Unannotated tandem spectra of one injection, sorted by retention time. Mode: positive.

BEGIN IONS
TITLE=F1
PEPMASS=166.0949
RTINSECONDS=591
124.0881 18
166.0963 100
END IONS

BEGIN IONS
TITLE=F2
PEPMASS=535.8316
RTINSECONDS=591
210.8252 30
231.9858 34
263.8614 29
274.8015 73
282.2793 48
286.0845 29
289.8102 31
318.7984 100
363.9492 29
406.7864 29
408.7865 79
451.8721 27
453.7768 60
489.8114 49
END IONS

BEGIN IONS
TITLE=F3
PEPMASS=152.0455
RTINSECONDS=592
124.0879 85
125.0933 17
133.9284 100
END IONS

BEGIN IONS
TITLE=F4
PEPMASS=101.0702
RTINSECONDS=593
79.9965 19
101.0712 100
END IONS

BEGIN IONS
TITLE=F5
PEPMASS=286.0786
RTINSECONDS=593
80.9480 15
136.1642 3
203.8687 12
216.1077 24
228.1199 100
229.1228 27
241.0206 4
243.8894 8
245.9984 22
256.9615 13
259.1789 6
261.9026 10
286.0817 32
END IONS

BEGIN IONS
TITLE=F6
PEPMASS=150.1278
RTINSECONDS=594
91.0584 23
150.1298 100
END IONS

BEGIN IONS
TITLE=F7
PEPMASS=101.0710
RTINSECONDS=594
100.0582 17
101.0719 100
END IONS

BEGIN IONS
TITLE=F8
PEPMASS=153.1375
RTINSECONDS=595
111.0944 6
153.1383 100
END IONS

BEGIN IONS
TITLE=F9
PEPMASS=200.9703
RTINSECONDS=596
130.9538 13
138.9736 32
150.9781 34
170.9483 27
174.9921 19
182.9631 100
183.9519 27
200.9697 79
END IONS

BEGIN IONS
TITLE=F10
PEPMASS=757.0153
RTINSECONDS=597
158.9614 62
213.0643 67
226.9509 100
282.9008 64
302.9144 66
321.8452 69
384.8243 61
392.8177 61
427.2997 69
537.7684 69
552.8635 70
561.8478 70
754.0413 61
754.6135 66
END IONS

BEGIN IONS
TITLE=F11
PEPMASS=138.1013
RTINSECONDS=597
90.9453 7
110.0608 8
115.9669 7
138.1044 100
END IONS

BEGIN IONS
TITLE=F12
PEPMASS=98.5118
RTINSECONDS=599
74.9392 22
78.0005 43
78.0146 20
78.9995 16
79.9971 21
82.9971 18
87.0044 61
87.1163 22
88.0054 100
89.0103 19
91.0059 26
92.9522 20
96.0152 15
97.0094 41
END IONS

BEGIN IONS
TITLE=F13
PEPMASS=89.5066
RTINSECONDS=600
77.9983 46
79.0019 18
82.9968 13
83.1065 3
83.9994 7
84.0628 3
87.0042 100
88.0046 4
END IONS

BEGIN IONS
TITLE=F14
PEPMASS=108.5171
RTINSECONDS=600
77.0039 53
78.0015 31
81.9404 73
82.9944 39
86.0093 40
87.0043 100
89.0104 11
90.9443 31
98.0142 69
99.9585 37
100.0254 28
106.9649 8
END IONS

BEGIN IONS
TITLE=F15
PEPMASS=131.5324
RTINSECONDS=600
77.9984 6
88.0096 6
90.0083 10
90.9042 15
100.0132 21
108.9622 7
110.0194 61
111.0204 100
112.0187 29
113.9640 10
115.9620 5
119.0132 6
120.0223 11
121.9680 8
END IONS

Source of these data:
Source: Homo sapiens
Instrument: maXis
Preparation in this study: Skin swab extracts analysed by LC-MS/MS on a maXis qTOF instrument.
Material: skin swab extract
Study: skin swabs
Tags: skin swabs, lesions
